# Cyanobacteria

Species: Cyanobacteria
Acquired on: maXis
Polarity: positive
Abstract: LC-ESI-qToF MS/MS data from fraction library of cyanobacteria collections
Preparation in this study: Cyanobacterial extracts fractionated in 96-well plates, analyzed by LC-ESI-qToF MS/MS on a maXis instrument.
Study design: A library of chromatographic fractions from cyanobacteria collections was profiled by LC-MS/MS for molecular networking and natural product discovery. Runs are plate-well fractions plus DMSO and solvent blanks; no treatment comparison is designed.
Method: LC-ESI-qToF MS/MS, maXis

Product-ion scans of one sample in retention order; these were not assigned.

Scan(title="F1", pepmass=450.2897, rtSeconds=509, ions={141.164: 66, 143.108: 107, 144.078: 78, 156.978: 63, 233.082: 55, 265.249: 56, 275.197: 64, 279.879: 64, 303.121: 71, 309.279: 82, 316.148: 82, 319.259: 71, 333.167: 58, 353.297: 60, 370.938: 60, 371.267: 58, 382.854: 61, 386.315: 58, 395.290: 58, 414.237: 55, 427.214: 58, 435.352: 55, 439.306: 89, 447.274: 97, 447.344: 56, 447.373: 61, 447.781: 127, 447.904: 45, 448.325: 63, 450.289: 999})

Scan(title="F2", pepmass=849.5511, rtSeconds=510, ions={81.002: 15, 155.071: 19, 157.090: 14, 171.140: 27, 172.134: 16, 199.165: 33, 200.171: 20, 226.951: 14, 229.082: 16, 255.228: 14, 260.113: 20, 301.190: 16, 303.211: 15, 304.175: 17, 308.886: 17, 310.273: 14, 344.132: 16, 363.139: 18, 416.162: 22, 416.292: 14, 476.874: 14, 495.817: 14, 509.268: 21, 587.583: 14, 588.751: 14, 639.276: 14, 663.536: 19, 795.794: 17, 807.583: 14, 826.705: 14, 833.569: 14, 845.613: 31, 846.612: 13, 847.498: 17, 847.596: 25, 849.546: 999})

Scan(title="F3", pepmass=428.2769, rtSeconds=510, ions={161.064: 69, 167.088: 43, 167.139: 44, 173.081: 45, 174.072: 59, 187.054: 55, 189.041: 41, 196.085: 58, 207.201: 56, 215.057: 56, 218.087: 67, 221.936: 50, 226.949: 124, 253.219: 49, 259.087: 58, 262.129: 47, 277.096: 105, 312.281: 61, 315.144: 41, 325.215: 45, 343.301: 52, 358.207: 56, 383.223: 57, 387.180: 40, 395.365: 47, 403.759: 61, 409.699: 66, 411.349: 60, 413.313: 66, 425.264: 268, 425.766: 152, 426.271: 156, 426.764: 59, 428.273: 999})

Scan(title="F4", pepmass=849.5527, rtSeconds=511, ions={126.053: 27, 133.101: 33, 144.061: 35, 158.957: 28, 209.157: 33, 226.948: 27, 329.182: 39, 353.181: 25, 370.075: 35, 387.113: 33, 414.459: 32, 491.170: 27, 552.157: 32, 576.386: 34, 581.160: 29, 616.278: 36, 631.436: 19, 663.433: 30, 727.246: 27, 736.404: 27, 743.952: 26, 773.356: 26, 790.534: 30, 805.523: 32, 830.475: 31, 845.573: 22, 845.629: 31, 846.619: 17, 847.485: 26, 847.614: 27, 849.544: 999})

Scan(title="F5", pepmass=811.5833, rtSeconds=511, ions={117.101: 32, 133.085: 72, 147.117: 34, 161.135: 30, 175.096: 60, 177.110: 62, 221.136: 66, 221.184: 32, 251.102: 31, 253.124: 39, 265.157: 30, 265.960: 32, 288.958: 32, 297.183: 32, 304.862: 39, 309.277: 999, 310.282: 225, 310.736: 40, 311.283: 56, 312.281: 30, 324.207: 38, 353.213: 34, 353.303: 54, 360.882: 34, 376.226: 35, 401.275: 31, 441.355: 58, 599.370: 32, 607.382: 33, 638.456: 38, 650.030: 34, 767.553: 42, 807.500: 47, 808.510: 37, 809.543: 35, 811.573: 242})

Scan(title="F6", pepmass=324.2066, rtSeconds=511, ions={126.044: 34, 130.039: 39, 139.050: 50, 145.015: 36, 145.047: 31, 148.049: 45, 153.073: 47, 155.061: 34, 161.059: 43, 174.070: 137, 182.058: 46, 183.074: 72, 188.981: 44, 189.044: 126, 196.077: 94, 205.091: 76, 207.047: 38, 215.060: 35, 216.057: 34, 221.110: 36, 233.066: 96, 234.074: 42, 239.125: 35, 257.229: 35, 277.096: 80, 279.094: 36, 283.261: 200, 284.269: 40, 287.866: 44, 300.800: 40, 302.687: 40, 304.164: 37, 321.120: 56, 322.282: 31, 322.675: 39, 324.204: 999})

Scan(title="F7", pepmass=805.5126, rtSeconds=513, ions={108.997: 28, 116.063: 20, 133.092: 17, 138.053: 20, 150.105: 20, 158.959: 18, 172.137: 20, 226.948: 24, 226.981: 20, 227.957: 22, 237.052: 18, 241.198: 18, 267.233: 21, 273.170: 17, 327.138: 20, 339.906: 22, 345.266: 20, 357.164: 16, 371.194: 18, 379.217: 20, 417.158: 17, 418.256: 19, 444.813: 21, 448.127: 17, 492.872: 19, 494.209: 19, 498.871: 17, 553.140: 20, 559.435: 21, 572.670: 19, 724.500: 17, 735.557: 20, 768.151: 17, 801.701: 17, 803.605: 22, 805.506: 999})

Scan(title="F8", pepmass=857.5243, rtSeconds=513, ions={93.077: 51, 144.061: 47, 163.032: 35, 199.167: 29, 217.144: 44, 226.954: 33, 294.141: 35, 359.179: 34, 362.935: 39, 388.281: 30, 397.175: 30, 443.169: 30, 447.158: 30, 487.208: 30, 493.161: 33, 495.130: 38, 506.367: 29, 553.304: 29, 556.243: 36, 633.127: 30, 671.331: 29, 719.367: 38, 723.274: 34, 729.830: 29, 789.530: 999, 790.534: 381, 791.534: 142, 792.541: 32, 794.616: 33, 811.516: 54, 845.171: 31, 853.577: 78, 854.446: 30, 855.388: 57, 855.857: 35, 857.516: 55})

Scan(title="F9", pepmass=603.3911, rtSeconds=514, ions={91.053: 14, 105.071: 14, 111.083: 19, 128.961: 17, 175.127: 12, 207.204: 12, 227.238: 13, 239.165: 15, 285.280: 18, 295.215: 13, 296.182: 14, 297.279: 13, 318.207: 13, 321.982: 16, 388.411: 14, 396.854: 12, 405.418: 18, 423.418: 67, 424.417: 55, 427.312: 12, 441.424: 19, 443.429: 13, 460.881: 15, 501.292: 14, 513.337: 13, 521.328: 12, 529.278: 15, 543.168: 13, 553.674: 12, 553.941: 12, 559.831: 12, 586.377: 12, 586.792: 12, 601.349: 14, 601.399: 22, 603.385: 999})

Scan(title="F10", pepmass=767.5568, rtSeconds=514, ions={95.084: 21, 105.067: 21, 133.084: 76, 138.100: 21, 147.063: 19, 149.134: 20, 158.962: 30, 177.112: 36, 191.105: 20, 193.199: 21, 217.190: 19, 221.138: 34, 226.948: 34, 265.164: 29, 291.263: 59, 309.185: 30, 309.278: 999, 309.349: 20, 310.279: 346, 311.281: 54, 327.192: 27, 335.294: 49, 353.215: 67, 353.307: 49, 354.307: 32, 366.085: 22, 430.920: 24, 441.358: 33, 485.384: 30, 566.897: 23, 573.447: 24, 763.504: 29, 764.494: 30, 765.545: 21, 765.605: 24, 767.549: 255})

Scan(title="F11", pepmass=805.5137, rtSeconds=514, ions={131.088: 25, 139.056: 25, 168.075: 22, 171.135: 28, 181.130: 23, 225.186: 31, 242.290: 23, 267.203: 23, 269.950: 29, 278.107: 32, 309.281: 42, 311.252: 30, 313.270: 31, 348.242: 22, 351.071: 27, 407.117: 25, 436.295: 27, 447.179: 22, 495.835: 22, 504.291: 26, 519.343: 23, 536.284: 23, 560.212: 25, 604.864: 25, 611.791: 30, 628.458: 23, 676.803: 23, 698.351: 26, 727.670: 23, 734.672: 31, 746.533: 26, 797.508: 25, 802.587: 47, 803.511: 27, 803.652: 29, 805.511: 999})

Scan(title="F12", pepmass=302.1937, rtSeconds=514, ions={124.989: 31, 130.050: 43, 140.052: 31, 145.014: 25, 152.058: 32, 157.043: 31, 160.055: 32, 161.062: 47, 163.027: 29, 170.018: 23, 183.078: 159, 188.910: 24, 189.043: 100, 190.058: 37, 207.052: 31, 215.060: 30, 221.862: 29, 230.074: 31, 233.070: 167, 234.074: 24, 239.106: 32, 251.076: 29, 258.162: 25, 262.030: 26, 271.181: 38, 277.099: 82, 283.262: 55, 284.270: 60, 285.255: 24, 300.324: 28, 302.191: 999})

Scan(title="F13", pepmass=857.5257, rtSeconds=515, ions={158.967: 78, 191.069: 61, 255.085: 53, 284.026: 66, 309.283: 101, 324.254: 56, 355.155: 81, 372.899: 58, 384.202: 59, 390.276: 58, 401.937: 58, 413.178: 62, 432.218: 72, 437.306: 53, 459.276: 56, 467.188: 53, 512.449: 58, 516.820: 58, 518.409: 53, 528.125: 56, 555.455: 56, 587.422: 56, 655.262: 55, 659.272: 59, 728.427: 58, 753.319: 63, 787.473: 99, 789.531: 999, 790.533: 504, 791.225: 56, 791.537: 163, 842.535: 63, 847.928: 63, 854.559: 78, 855.554: 56, 857.527: 88})

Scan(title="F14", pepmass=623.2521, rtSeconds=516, ions={91.066: 70, 177.116: 85, 257.121: 74, 280.179: 73, 283.263: 585, 324.215: 81, 340.359: 90, 344.170: 93, 405.217: 73, 423.299: 70, 433.243: 104, 438.519: 77, 475.250: 79, 477.238: 87, 491.212: 107, 492.208: 119, 501.224: 102, 502.264: 82, 503.213: 96, 503.774: 71, 507.197: 91, 519.239: 177, 519.344: 77, 533.249: 91, 536.242: 274, 537.240: 240, 539.271: 74, 542.998: 70, 543.426: 530, 544.431: 297, 551.252: 76, 609.455: 132, 619.447: 70, 620.425: 112, 621.446: 71, 623.249: 999})

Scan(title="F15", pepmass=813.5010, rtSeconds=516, ions={129.994: 22, 193.086: 26, 221.143: 27, 226.952: 23, 270.245: 22, 283.226: 23, 309.280: 36, 310.284: 25, 313.197: 22, 313.275: 30, 333.232: 24, 414.294: 25, 498.921: 23, 501.217: 33, 503.243: 33, 662.446: 24, 728.209: 27, 731.349: 23, 731.537: 29, 742.909: 24, 745.182: 23, 745.331: 26, 745.508: 999, 746.510: 529, 747.511: 148, 747.988: 31, 748.514: 79, 748.778: 28, 749.538: 24, 767.479: 48, 768.497: 23, 777.337: 32, 793.491: 29, 811.226: 24, 811.569: 53, 813.493: 83})

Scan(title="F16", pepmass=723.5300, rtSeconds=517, ions={133.085: 52, 135.119: 11, 177.111: 47, 265.161: 20, 266.159: 12, 275.261: 12, 291.269: 15, 309.192: 11, 309.279: 999, 310.282: 299, 311.285: 37, 335.297: 16, 353.215: 14, 353.307: 26, 397.331: 13, 441.360: 29, 442.359: 30, 485.380: 16, 530.401: 11, 635.455: 11, 679.528: 11, 719.494: 34, 720.491: 14, 723.526: 218})

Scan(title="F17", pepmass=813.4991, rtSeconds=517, ions={133.090: 35, 147.114: 41, 175.106: 37, 243.165: 43, 252.992: 35, 277.179: 48, 283.256: 33, 284.218: 31, 289.226: 44, 309.274: 39, 311.224: 32, 331.234: 42, 343.251: 35, 369.047: 35, 383.107: 32, 386.101: 43, 403.336: 34, 433.296: 43, 503.251: 38, 503.287: 40, 519.322: 31, 533.238: 34, 682.513: 31, 692.438: 32, 697.785: 41, 725.306: 32, 733.994: 36, 745.509: 999, 746.516: 538, 747.514: 100, 748.514: 38, 767.491: 56, 768.490: 72, 769.517: 32, 811.574: 81, 813.495: 193})

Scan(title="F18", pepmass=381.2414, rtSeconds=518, ions={119.089: 52, 126.038: 64, 139.049: 49, 152.059: 72, 161.060: 61, 168.021: 49, 174.074: 109, 175.076: 76, 183.075: 56, 189.040: 121, 196.083: 61, 203.063: 57, 221.238: 95, 226.961: 54, 227.102: 53, 233.065: 106, 243.941: 62, 249.114: 68, 253.087: 53, 277.093: 50, 278.101: 53, 291.220: 54, 295.187: 50, 303.107: 81, 309.273: 105, 322.715: 88, 325.837: 56, 337.204: 60, 363.141: 53, 365.317: 54, 379.212: 49, 379.319: 61, 379.408: 53, 381.241: 999})

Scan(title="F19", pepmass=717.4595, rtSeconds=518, ions={153.093: 12, 166.050: 15, 170.161: 12, 201.167: 12, 219.176: 13, 226.952: 16, 243.034: 15, 283.261: 25, 284.272: 15, 309.278: 13, 310.284: 15, 332.818: 15, 333.171: 13, 336.258: 12, 351.079: 15, 353.133: 14, 362.136: 12, 367.256: 15, 417.155: 12, 430.297: 12, 515.880: 13, 545.403: 13, 550.915: 15, 552.360: 17, 569.370: 13, 580.739: 12, 611.408: 12, 625.360: 14, 647.385: 14, 648.966: 15, 654.423: 13, 713.992: 13, 714.520: 15, 714.593: 14, 715.458: 25, 717.455: 999})

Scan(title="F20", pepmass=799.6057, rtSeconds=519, ions={135.044: 44, 139.107: 36, 143.106: 41, 145.955: 39, 158.035: 35, 161.135: 36, 161.960: 36, 199.170: 47, 226.946: 78, 227.199: 79, 238.071: 41, 265.093: 36, 277.186: 41, 305.160: 52, 311.259: 42, 315.201: 39, 355.163: 37, 375.282: 39, 385.178: 38, 388.721: 42, 432.745: 36, 434.780: 36, 481.166: 39, 485.186: 37, 489.289: 41, 490.377: 42, 530.363: 41, 601.317: 40, 642.467: 42, 699.474: 59, 719.491: 38, 785.449: 50, 795.528: 42, 796.566: 63, 797.802: 52, 799.597: 999})

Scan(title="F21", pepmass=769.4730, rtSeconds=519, ions={126.027: 25, 199.151: 21, 215.181: 26, 226.956: 23, 241.204: 37, 265.972: 30, 268.184: 21, 280.169: 24, 308.953: 24, 309.284: 34, 336.306: 21, 419.226: 21, 445.326: 24, 459.220: 36, 487.051: 21, 498.902: 22, 529.389: 21, 597.939: 22, 599.496: 22, 603.465: 23, 635.126: 21, 669.323: 23, 688.348: 22, 689.535: 32, 689.613: 22, 699.821: 23, 701.258: 21, 701.479: 999, 702.485: 463, 703.488: 109, 705.481: 26, 723.463: 25, 725.473: 23, 766.591: 21, 767.625: 21, 769.463: 65})

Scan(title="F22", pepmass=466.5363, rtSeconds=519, ions={92.062: 70, 103.883: 70, 145.105: 61, 156.037: 60, 178.111: 57, 183.212: 61, 206.160: 55, 207.164: 61, 242.293: 60, 261.142: 89, 262.104: 67, 280.176: 58, 284.174: 63, 385.311: 87, 390.253: 63, 402.218: 54, 410.365: 73, 425.029: 70, 425.189: 63, 445.368: 77, 452.423: 72, 463.244: 60, 463.785: 60, 464.324: 109, 464.362: 67, 466.531: 999})

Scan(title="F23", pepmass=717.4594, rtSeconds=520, ions={152.148: 11, 231.208: 8, 241.077: 8, 275.201: 13, 275.230: 12, 283.259: 8, 291.226: 7, 297.128: 11, 365.141: 8, 373.899: 8, 422.856: 9, 432.852: 9, 455.348: 9, 483.293: 7, 504.372: 9, 510.253: 8, 531.896: 8, 532.433: 8, 544.529: 7, 551.377: 9, 585.376: 7, 587.299: 7, 614.363: 8, 630.201: 9, 639.211: 7, 639.851: 8, 647.475: 9, 685.974: 9, 697.621: 7, 706.094: 7, 710.912: 8, 713.443: 7, 713.986: 7, 714.741: 8, 715.476: 29, 717.454: 999})

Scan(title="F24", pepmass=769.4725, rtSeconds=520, ions={133.086: 21, 220.932: 18, 226.248: 21, 237.214: 18, 241.170: 19, 280.232: 19, 298.155: 23, 309.274: 51, 310.278: 17, 361.306: 22, 362.946: 16, 402.165: 18, 437.290: 16, 459.217: 58, 460.220: 16, 486.409: 20, 498.893: 16, 564.352: 18, 618.455: 19, 635.915: 21, 670.393: 28, 685.432: 16, 689.505: 27, 701.479: 999, 702.481: 351, 702.748: 20, 703.043: 23, 703.487: 122, 704.486: 25, 719.768: 21, 723.459: 48, 765.609: 21, 766.606: 18, 767.482: 20, 767.537: 37, 769.472: 76})

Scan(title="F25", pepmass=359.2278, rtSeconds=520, ions={92.981: 93, 113.045: 79, 137.100: 66, 139.049: 87, 141.077: 77, 152.057: 73, 158.963: 64, 162.068: 89, 163.114: 67, 170.091: 69, 174.068: 165, 183.084: 128, 189.038: 66, 196.081: 106, 217.195: 64, 218.101: 149, 220.016: 69, 226.104: 82, 226.952: 64, 227.102: 71, 233.067: 98, 233.187: 93, 235.204: 230, 251.086: 71, 267.177: 147, 277.092: 163, 278.092: 66, 281.246: 115, 303.110: 73, 309.275: 172, 313.223: 96, 315.165: 67, 316.187: 70, 325.703: 66, 356.284: 64, 359.225: 999})

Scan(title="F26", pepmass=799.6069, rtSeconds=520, ions={133.062: 47, 141.020: 44, 143.081: 45, 143.105: 39, 159.117: 35, 194.926: 34, 213.119: 35, 227.205: 75, 288.039: 38, 305.158: 60, 313.274: 35, 334.185: 45, 339.294: 45, 352.108: 39, 378.907: 37, 399.145: 39, 409.358: 35, 410.248: 39, 442.302: 39, 457.189: 43, 460.361: 38, 484.165: 40, 485.738: 41, 527.265: 36, 529.892: 44, 562.325: 47, 569.436: 42, 602.439: 36, 616.462: 42, 637.416: 35, 754.910: 35, 755.255: 37, 768.494: 47, 786.313: 35, 790.146: 35, 799.601: 999})

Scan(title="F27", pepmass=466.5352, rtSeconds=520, ions={116.061: 70, 119.082: 68, 131.083: 66, 133.078: 76, 133.094: 76, 139.977: 70, 159.087: 70, 161.099: 73, 185.130: 78, 214.248: 71, 283.172: 81, 314.851: 76, 326.246: 78, 337.259: 78, 339.188: 82, 365.309: 68, 367.335: 105, 381.332: 68, 385.748: 79, 386.358: 76, 395.428: 78, 396.930: 81, 399.372: 79, 401.240: 87, 409.345: 145, 411.368: 105, 427.353: 107, 428.359: 100, 429.367: 105, 435.776: 71, 445.370: 213, 446.362: 141, 463.281: 73, 463.766: 71, 464.465: 70, 466.534: 999})

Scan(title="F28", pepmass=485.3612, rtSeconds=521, ions={133.087: 36, 134.085: 34, 177.113: 44, 215.093: 33, 224.911: 41, 227.086: 52, 236.926: 33, 249.839: 37, 250.204: 33, 254.285: 38, 259.087: 38, 322.721: 33, 337.215: 40, 374.314: 34, 422.283: 33, 431.713: 31, 446.170: 34, 447.369: 32, 458.313: 30, 464.331: 30, 465.390: 31, 466.315: 31, 467.416: 31, 469.389: 29, 482.208: 44, 482.269: 35, 482.436: 33, 482.533: 64, 482.733: 30, 483.307: 32, 483.385: 38, 483.551: 28, 485.357: 999})

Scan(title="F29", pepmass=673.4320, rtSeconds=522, ions={91.057: 22, 133.082: 20, 140.954: 19, 171.138: 19, 186.081: 18, 193.096: 18, 213.188: 21, 227.197: 19, 237.141: 19, 283.263: 67, 284.270: 18, 294.936: 21, 307.289: 22, 309.162: 18, 319.145: 25, 381.095: 19, 412.237: 22, 475.310: 23, 487.362: 22, 508.366: 20, 510.432: 19, 540.893: 19, 574.505: 18, 617.435: 20, 626.464: 19, 630.305: 20, 641.513: 21, 642.789: 29, 656.225: 22, 670.418: 63, 670.540: 24, 670.923: 107, 671.346: 28, 671.417: 61, 671.915: 24, 673.426: 999})

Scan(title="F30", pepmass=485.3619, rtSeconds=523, ions={131.074: 28, 150.064: 25, 150.093: 25, 159.117: 19, 171.133: 24, 183.093: 19, 205.960: 19, 227.203: 22, 263.158: 20, 316.297: 24, 335.288: 25, 339.092: 20, 391.657: 23, 401.307: 20, 429.358: 17, 446.801: 19, 447.276: 27, 448.384: 25, 458.304: 24, 482.274: 22, 482.414: 22, 482.513: 39, 483.251: 21, 483.284: 38, 483.351: 13, 483.524: 15, 485.357: 999})

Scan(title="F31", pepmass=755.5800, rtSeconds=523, ions={111.104: 28, 125.094: 23, 131.069: 24, 218.101: 22, 226.956: 45, 227.197: 22, 250.865: 20, 251.133: 20, 261.130: 22, 269.254: 22, 270.241: 20, 293.209: 21, 297.276: 45, 309.277: 27, 335.120: 34, 336.187: 29, 337.193: 22, 381.180: 22, 391.256: 29, 400.279: 22, 402.317: 22, 424.794: 21, 442.315: 20, 446.233: 20, 485.354: 24, 486.343: 37, 499.257: 23, 576.224: 32, 585.429: 21, 669.234: 25, 683.390: 21, 694.937: 24, 753.019: 21, 753.482: 36, 753.625: 21, 755.573: 999})

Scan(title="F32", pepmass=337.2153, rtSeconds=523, ions={100.072: 60, 125.125: 57, 139.046: 88, 143.100: 70, 145.015: 66, 174.071: 72, 183.083: 95, 189.039: 120, 191.904: 69, 196.081: 57, 205.087: 136, 223.201: 67, 231.069: 67, 233.068: 87, 251.072: 46, 259.080: 80, 260.865: 52, 277.098: 164, 278.095: 70, 293.230: 73, 295.179: 57, 296.193: 52, 303.110: 60, 309.299: 55, 313.203: 115, 317.228: 57, 335.145: 61, 335.175: 70, 335.288: 52, 337.212: 999})

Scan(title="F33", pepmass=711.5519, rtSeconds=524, ions={158.042: 11, 169.204: 12, 171.135: 11, 199.167: 12, 217.100: 36, 226.952: 12, 227.191: 11, 255.236: 13, 259.109: 11, 270.159: 12, 285.128: 10, 309.284: 12, 310.291: 13, 330.223: 11, 335.084: 11, 383.095: 14, 383.332: 11, 402.321: 12, 442.297: 11, 443.307: 18, 469.333: 10, 507.345: 19, 512.192: 11, 529.383: 11, 531.313: 11, 537.344: 11, 586.479: 10, 606.113: 12, 613.224: 13, 631.479: 36, 632.468: 14, 644.475: 13, 707.471: 17, 708.365: 10, 708.501: 11, 711.547: 999})

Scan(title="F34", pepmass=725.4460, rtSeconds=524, ions={133.084: 31, 180.087: 43, 201.090: 32, 240.089: 26, 277.215: 33, 292.031: 29, 309.277: 27, 310.275: 75, 381.305: 37, 382.927: 34, 385.158: 29, 458.777: 28, 520.119: 26, 534.745: 34, 542.709: 28, 559.125: 27, 564.829: 27, 588.375: 36, 603.524: 26, 606.064: 34, 632.456: 33, 653.760: 26, 656.939: 30, 657.169: 26, 657.453: 999, 658.457: 370, 659.457: 119, 660.470: 62, 691.138: 30, 697.474: 35, 721.557: 60, 721.926: 30, 722.327: 28, 722.487: 27, 723.523: 34, 725.439: 101})

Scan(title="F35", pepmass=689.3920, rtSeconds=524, ions={138.090: 32, 185.138: 32, 191.124: 27, 201.164: 26, 206.034: 27, 226.216: 31, 243.146: 33, 245.130: 30, 269.188: 29, 270.241: 172, 271.241: 50, 272.246: 29, 282.305: 27, 284.815: 36, 285.292: 28, 310.241: 27, 358.300: 53, 363.136: 27, 401.307: 27, 446.348: 71, 447.342: 49, 453.399: 30, 489.387: 62, 490.399: 52, 495.450: 141, 527.462: 35, 569.431: 48, 585.130: 33, 619.415: 28, 646.063: 29, 667.896: 29, 668.982: 29, 671.548: 32, 685.477: 30, 687.473: 40, 689.385: 999})

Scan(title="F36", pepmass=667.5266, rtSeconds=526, ions={90.973: 12, 145.100: 11, 173.074: 39, 239.017: 11, 267.132: 14, 283.257: 13, 285.246: 10, 286.255: 11, 295.193: 13, 309.271: 11, 381.402: 10, 388.223: 13, 398.290: 39, 402.265: 11, 411.176: 11, 421.229: 11, 441.173: 12, 459.277: 11, 466.531: 14, 468.527: 11, 475.125: 12, 487.934: 11, 518.425: 14, 587.447: 99, 588.452: 28, 589.456: 25, 590.469: 13, 594.780: 12, 598.153: 13, 633.373: 11, 653.483: 13, 664.356: 12, 664.472: 21, 665.417: 17, 665.460: 12, 667.523: 999})

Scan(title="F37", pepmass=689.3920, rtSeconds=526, ions={260.271: 58, 264.185: 62, 267.178: 58, 270.242: 472, 271.247: 184, 286.271: 63, 288.059: 59, 309.278: 55, 314.268: 141, 315.280: 59, 329.143: 70, 343.320: 53, 351.217: 62, 358.292: 244, 359.316: 81, 396.383: 56, 397.660: 53, 402.305: 64, 418.311: 84, 420.331: 66, 446.350: 248, 489.383: 203, 490.396: 98, 491.397: 72, 495.452: 142, 512.815: 57, 541.366: 57, 569.444: 87, 580.221: 57, 591.271: 53, 628.504: 91, 670.925: 55, 671.559: 59, 686.907: 57, 687.481: 61, 689.390: 999})

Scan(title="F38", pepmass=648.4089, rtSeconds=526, ions={133.080: 133, 139.110: 89, 171.136: 118, 184.908: 85, 227.196: 100, 270.243: 600, 271.247: 250, 272.247: 95, 285.272: 121, 301.212: 99, 301.709: 95, 309.278: 999, 310.281: 121, 311.164: 77, 315.190: 77, 402.319: 200, 421.254: 85, 445.363: 74, 446.793: 85, 463.398: 94, 464.367: 85, 495.452: 95, 496.462: 115, 566.553: 80, 607.433: 161, 608.537: 82, 625.431: 82, 627.516: 73, 628.532: 77, 635.465: 246, 645.353: 73, 645.540: 332, 645.928: 338, 646.414: 100, 646.545: 340, 648.407: 669})

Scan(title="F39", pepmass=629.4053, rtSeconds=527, ions={114.061: 23, 159.115: 25, 189.077: 22, 198.099: 21, 206.137: 32, 210.016: 25, 226.946: 23, 227.204: 28, 283.259: 49, 284.275: 37, 303.929: 28, 305.172: 26, 313.211: 21, 337.709: 28, 345.019: 21, 365.195: 24, 373.226: 21, 424.884: 37, 450.710: 27, 474.765: 23, 476.297: 34, 499.165: 22, 501.770: 23, 507.358: 28, 520.374: 27, 552.472: 24, 565.274: 26, 590.410: 22, 612.481: 25, 625.389: 21, 626.382: 42, 626.784: 27, 626.889: 48, 627.438: 88, 627.890: 30, 629.402: 999})

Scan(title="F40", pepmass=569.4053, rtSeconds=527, ions={114.139: 9, 133.103: 7, 157.090: 7, 193.105: 8, 202.215: 9, 219.105: 9, 226.952: 7, 227.194: 6, 227.969: 7, 235.208: 7, 255.206: 7, 287.144: 11, 288.154: 7, 301.218: 9, 342.079: 7, 352.793: 8, 364.275: 10, 369.268: 7, 371.223: 7, 375.270: 8, 430.474: 8, 437.153: 7, 437.182: 7, 452.228: 7, 486.818: 7, 497.783: 7, 499.147: 7, 502.465: 6, 525.357: 7, 527.275: 8, 531.015: 9, 548.498: 7, 567.339: 8, 567.393: 11, 567.439: 10, 569.402: 999})
